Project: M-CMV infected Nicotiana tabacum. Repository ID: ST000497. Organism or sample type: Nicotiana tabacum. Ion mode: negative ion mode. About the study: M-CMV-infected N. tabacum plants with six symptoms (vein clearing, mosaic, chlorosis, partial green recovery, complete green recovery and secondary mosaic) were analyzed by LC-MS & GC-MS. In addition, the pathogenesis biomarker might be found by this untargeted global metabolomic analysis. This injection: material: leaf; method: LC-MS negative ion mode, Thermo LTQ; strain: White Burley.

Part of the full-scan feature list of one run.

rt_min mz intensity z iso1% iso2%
2.34 447.3 8.0e2 - - -
2.35 479.3 3.6e3 1 23 -
2.35 265.2 2.8e3 - - -
2.35 417.4 1.5e3 - - -
2.35 462.2 1.3e3 1 39 -
2.35 363.2 1.1e3 - - -
2.35 690.3 1.1e3 - - -
2.35 597.3 7.8e2 - - -
2.35 258.8 7.7e2 - - -
2.36 605.1 4.3e3 1 25 10
2.36 280.2 1.3e3 - - -
2.36 514.2 1.3e3 - - -
2.36 365.1 9.3e2 - - -
2.36 418.4 8.7e2 - - -
2.36 551.2 1.9e3 1 34 -
2.36 451.2 8.5e2 - - -
2.37 526.1 5.5e3 1 28 -
2.37 450.2 1.5e3 - - -
2.37 250.9 1.4e3 - - -
2.37 413.2 9.0e2 - - -
2.38 377.3 8.5e2 - - -
2.39 356.2 3.6e3 1 23 -
2.39 706.2 2.3e3 1 44 -
2.39 419.2 1.9e3 - - -
2.39 567.3 1.3e3 1 31 -
2.39 392.2 1.2e3 - - -
2.39 554.2 9.6e2 - - -
2.39 390.2 7.8e2 - - -
2.39 330.2 7.4e2 - - -
2.40 371.1 2.5e3 - - -
2.40 350.2 2.3e3 - - -
2.40 111.1 1.6e3 - - -
2.40 406.2 8.8e2 - - -
2.40 391.2 7.1e2 - - -
2.41 702.3 1.4e3 1 51 -
2.41 323.0 1.3e3 - - -
2.41 386.2 1.2e3 - - -
2.41 321.2 1.0e3 - - -
2.42 250.5 2.0e3 1 26 -
2.42 345.1 1.4e3 1 28 -
2.42 333.3 1.2e3 - - -
2.42 523.2 1.1e3 1 40 -
2.42 362.1 8.8e2 - - -
2.42 653.2 1.4e3 1 30 -
2.42 266.1 8.1e2 - - -
2.43 441.3 1.2e3 1 23 -
2.43 400.0 1.2e3 - - -
2.44 220.3 1.5e3 - - -
2.44 493.3 1.4e3 1 33 -
2.44 433.3 1.1e3 - - -
2.44 486.2 9.1e2 - - -
2.45 222.8 2.5e3 - - -
2.45 221.1 2.4e3 - - -
2.45 254.5 2.2e3 - - -
2.45 431.2 1.8e3 - - -
2.46 819.1 4.8e3 1 35 16
2.46 195.0 3.2e3 - - -
2.46 367.1 2.5e3 - - -
2.46 239.0 1.8e3 1 26 -
2.46 690.4 1.7e3 1 35 -
2.46 409.1 1.2e3 - - -
2.46 399.3 9.7e2 - - -
2.46 263.2 9.1e2 - - -
2.46 593.4 8.8e2 - - -
2.47 344.2 1.9e3 - - -
2.47 509.2 1.5e3 1 34 -
2.47 483.8 1.2e3 - - -
2.47 277.2 1.0e3 - - -
2.47 581.2 7.7e2 1 53 -
2.47 320.6 7.2e2 - - -
2.47 718.3 1.2e3 - - -
2.47 533.2 1.1e3 - - -
2.47 278.7 8.6e2 - - -
2.47 257.2 8.1e2 - - -
2.48 471.1 2.1e3 - - -
2.48 706.3 1.9e3 1 46 -
2.48 235.1 1.5e3 - - -
2.48 361.2 1.5e3 - - -
2.48 537.2 1.3e3 1 49 -
2.48 397.2 1.2e3 - - -
2.48 327.2 8.6e2 - - -
2.48 519.3 8.2e2 - - -
2.48 429.3 7.9e2 - - -
2.48 518.2 7.5e2 - - -
2.48 532.4 7.3e2 - - -
2.49 514.4 2.5e3 - - -
2.49 375.2 1.3e3 - - -
2.49 250.2 1.2e3 - - -
2.49 96.2 1.1e3 - - -
2.49 484.9 9.1e2 - - -
2.49 720.4 7.5e2 1 60 -
2.49 527.3 7.4e2 - - -
2.49 432.2 7.0e2 - - -
2.50 417.3 2.1e3 - - -
2.50 250.9 1.6e3 - - -
2.50 259.1 1.5e3 1 30 -
2.50 435.3 1.1e3 - - -
2.50 725.2 1.0e3 - - -
2.50 473.2 9.0e2 - - -
2.50 379.2 8.0e2 - - -
2.51 586.4 1.8e3 - - -
2.51 373.1 1.2e3 - - -
2.51 554.2 1.2e3 - - -
2.53 416.3 1.8e3 - - -
2.53 206.3 1.4e3 - - -
2.53 160.3 1.3e3 - - -
2.53 389.0 2.5e3 1 26 -
2.53 356.2 2.4e3 - - -
2.53 391.1 2.0e3 1 31 -
2.53 443.2 1.6e3 - - -
2.53 275.1 1.5e3 1 25 -
2.53 393.2 1.0e3 1 40 -
2.53 465.3 9.3e2 1 50 -
2.53 728.8 8.0e2 - - -
2.53 507.2 7.0e2 - - -
2.54 118.1 9.4e2 - - -
2.55 344.3 2.6e3 1 35 11
2.55 504.3 7.8e2 - - -
2.55 439.3 7.7e2 - - -
2.56 261.2 3.1e3 - - -
2.56 567.1 2.9e3 - - -
2.56 250.6 1.9e3 - - -
2.56 433.3 1.5e3 1 39 -
2.56 545.1 7.3e2 1 43 -
2.57 397.1 2.4e3 1 32 -
2.57 515.1 7.7e2 - - -
2.57 125.2 4.6e3 - - -
2.57 285.1 4.3e3 1 17 -
2.57 714.4 3.7e3 1 35 16
2.57 365.2 1.9e3 - - -
2.57 329.1 1.1e3 1 36 -
2.57 713.5 9.2e2 - - -
2.57 357.3 9.0e2 - - -
2.57 321.2 8.1e2 - - -
2.59 219.2 2.2e3 - - -
2.59 499.3 1.0e3 1 47 -
2.60 803.3 1.5e3 1 38 -
2.60 718.3 8.3e2 1 68 -
2.61 514.9 2.8e3 - - -
2.61 403.3 2.4e3 - - -
2.61 816.4 8.0e2 - - -
2.62 214.1 2.6e3 - - -
2.62 553.2 1.7e3 - - -
2.62 215.1 8.6e2 - - -
2.63 567.2 3.1e3 1 35 17
2.63 830.4 2.0e3 1 59 -
2.63 429.1 2.0e3 1 36 -
2.63 475.3 1.6e3 - - -
2.63 211.1 1.7e3 - - -
2.63 551.2 1.2e3 1 36 -
2.63 299.2 1.2e3 - - -
2.63 351.4 1.2e3 - - -
2.63 263.2 8.8e2 - - -
2.63 464.3 8.7e2 - - -
2.63 472.3 8.6e2 - - -
2.64 363.1 1.3e3 - - -
2.64 463.0 8.4e2 - - -
2.64 766.3 8.1e2 1 47 -
2.65 269.1 5.2e3 1 18 -
2.65 311.0 5.1e3 1 18 -
2.65 859.3 2.3e3 1 40 -
2.65 523.3 2.2e3 1 31 23
2.65 354.2 2.0e3 - - -
2.65 250.3 1.8e3 - - -
2.65 853.3 1.6e3 - - -
2.65 375.2 1.4e3 1 35 -
2.65 355.9 1.2e3 - - -
2.65 418.1 1.0e3 - - -
2.65 391.1 7.8e2 - - -
2.65 156.2 7.6e2 - - -
2.65 331.2 7.4e2 - - -
2.66 788.1 3.3e3 1 42 -
2.66 539.2 2.0e3 1 30 -
2.66 335.2 1.4e3 - - -
2.67 178.2 1.1e3 - - -
2.67 258.3 1.0e3 - - -
2.67 190.3 7.8e2 - - -
2.68 365.1 4.7e3 - - -
2.68 243.2 3.6e3 - - -
2.68 169.1 2.0e3 - - -
2.68 349.2 1.0e3 - - -
2.68 590.5 8.8e2 - - -
2.68 579.2 7.7e2 1 45 -
2.68 481.2 3.3e3 - - -
2.68 127.1 3.0e3 - - -
2.68 138.0 2.8e3 - - -
2.68 132.1 2.1e3 - - -
2.68 341.1 1.8e3 - - -
2.68 358.2 1.7e3 - - -
2.68 364.4 1.6e3 - - -
2.68 301.2 1.4e3 1 27 -
2.68 359.2 1.4e3 - - -
2.68 639.2 1.3e3 - - -
2.68 435.3 1.1e3 1 47 -
2.68 720.3 1.0e3 - - -
2.68 313.2 1.0e3 - - -
2.68 355.2 9.1e2 - - -
2.68 753.2 8.6e2 1 41 -
2.68 382.2 7.6e2 - - -
2.69 275.1 5.2e3 1 15 -
